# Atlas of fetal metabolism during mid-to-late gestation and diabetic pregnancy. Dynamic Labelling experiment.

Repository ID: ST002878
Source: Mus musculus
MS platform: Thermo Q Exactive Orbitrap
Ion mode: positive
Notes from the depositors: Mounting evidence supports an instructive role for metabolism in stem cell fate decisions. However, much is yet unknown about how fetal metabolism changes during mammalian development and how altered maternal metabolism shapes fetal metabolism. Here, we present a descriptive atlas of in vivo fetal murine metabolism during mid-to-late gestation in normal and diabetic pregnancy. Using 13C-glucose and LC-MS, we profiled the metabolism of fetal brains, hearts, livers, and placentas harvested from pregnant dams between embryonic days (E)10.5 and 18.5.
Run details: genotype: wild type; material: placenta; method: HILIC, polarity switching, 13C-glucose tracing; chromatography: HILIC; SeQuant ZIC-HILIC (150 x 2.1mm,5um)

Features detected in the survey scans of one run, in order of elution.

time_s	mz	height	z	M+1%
407	434.0741	2.6e4	-	-
407	130.0561	1.9e4	-	-
407	98.9260	1.8e4	-	-
407	168.0682	1.6e4	-	-
407	112.0393	1.6e4	-	-
407	124.0521	1.3e4	-	-
407	168.0053	1.3e4	-	-
407	245.9323	1.2e4	-	-
407	940.7784	8.6e3	-	-
407	112.1069	8.3e3	-	-
410	386.0434	7.2e4	-	-
410	270.0630	6.8e4	-	-
410	348.0872	6.8e4	-	-
410	219.0257	6.3e4	-	-
410	439.9733	4.9e4	-	-
410	147.0704	4.4e4	-	-
410	252.1431	4.0e4	-	-
410	225.0458	2.4e4	-	-
410	213.0935	2.4e4	-	-
410	221.9324	1.3e4	-	-
410	135.1011	1.3e4	-	-
410	332.1606	1.2e4	-	-
410	228.1950	1.1e4	-	-
410	391.2823	9.6e3	-	-
413	190.0702	7.0e4	-	-
413	130.0446	5.9e4	-	-
413	174.0868	4.1e4	-	-
413	92.0167	4.1e4	-	-
413	219.1332	3.1e4	-	-
416	112.8956	6.7e4	-	-
416	313.1744	1.4e4	-	-
419	263.9250	7.7e4	-	-
419	473.1172	7.4e4	-	-
419	85.0480	7.2e4	-	-
419	370.0502	6.8e4	-	-
419	86.0514	5.5e4	-	-
419	408.0063	5.2e4	-	-
419	231.1440	4.9e4	-	-
419	350.0742	4.8e4	-	-
419	283.1088	4.7e4	-	-
419	446.1568	3.1e4	-	-
419	400.0378	3.0e4	-	-
419	361.0854	2.7e4	-	-
419	225.1225	2.0e4	-	-
422	98.9832	4.4e4	-	-
422	86.0956	3.1e4	-	-
422	74.0155	2.3e4	-	-
425	152.0213	7.8e4	-	-
425	296.0473	6.5e4	-	-
425	351.0670	4.7e4	-	-
425	130.1589	3.4e4	-	-
425	268.8764	3.3e4	-	-
428	214.9473	7.6e4	-	-
428	136.0475	6.3e4	-	-
428	232.9193	4.2e4	-	-
428	172.0301	4.2e4	-	-
428	192.0138	3.1e4	-	-
428	94.9325	2.7e4	-	-
428	92.0595	2.5e4	-	-
431	72.0555	7.7e4	-	-
431	87.0789	6.6e4	-	-
431	87.0555	6.1e4	-	-
431	275.9995	2.9e4	-	-
431	471.1017	2.7e4	-	-
431	330.1377	2.3e4	-	-
434	252.0765	8.1e4	-	-
434	127.0325	6.2e4	-	-
434	224.0608	4.3e4	-	-
434	164.9876	3.7e4	-	-
434	941.0813	2.0e4	-	-
437	479.1373	8.0e4	-	-
437	231.9374	6.7e4	-	-
437	74.0241	5.5e4	-	-
437	86.0967	5.3e4	-	-
437	173.0915	5.3e4	-	-
437	252.0629	3.5e4	-	-
437	287.0084	2.7e4	-	-
437	245.1120	2.5e4	-	-
441	189.1226	7.4e4	-	-
441	200.9110	4.7e4	-	-
441	228.0736	3.9e4	-	-
441	345.1038	1.7e4	-	-
444	88.0759	8.0e4	-	-
444	184.0617	6.6e4	-	-
444	367.1375	5.6e4	-	-
444	85.0480	3.3e4	-	-
444	232.0395	2.7e4	-	-
444	246.1800	2.7e4	-	-
444	242.0892	2.4e4	-	-
444	315.9499	2.4e4	-	-
444	184.0571	2.3e4	-	-
444	171.0760	2.1e4	-	-
444	227.1130	1.8e4	-	-
444	317.8930	1.8e4	-	-
444	261.9820	1.3e4	-	-
444	127.0863	1.2e4	-	-
447	198.0518	6.6e4	-	-
447	313.0070	5.9e4	-	-
447	112.9998	5.3e4	-	-
447	238.0440	4.6e4	-	-
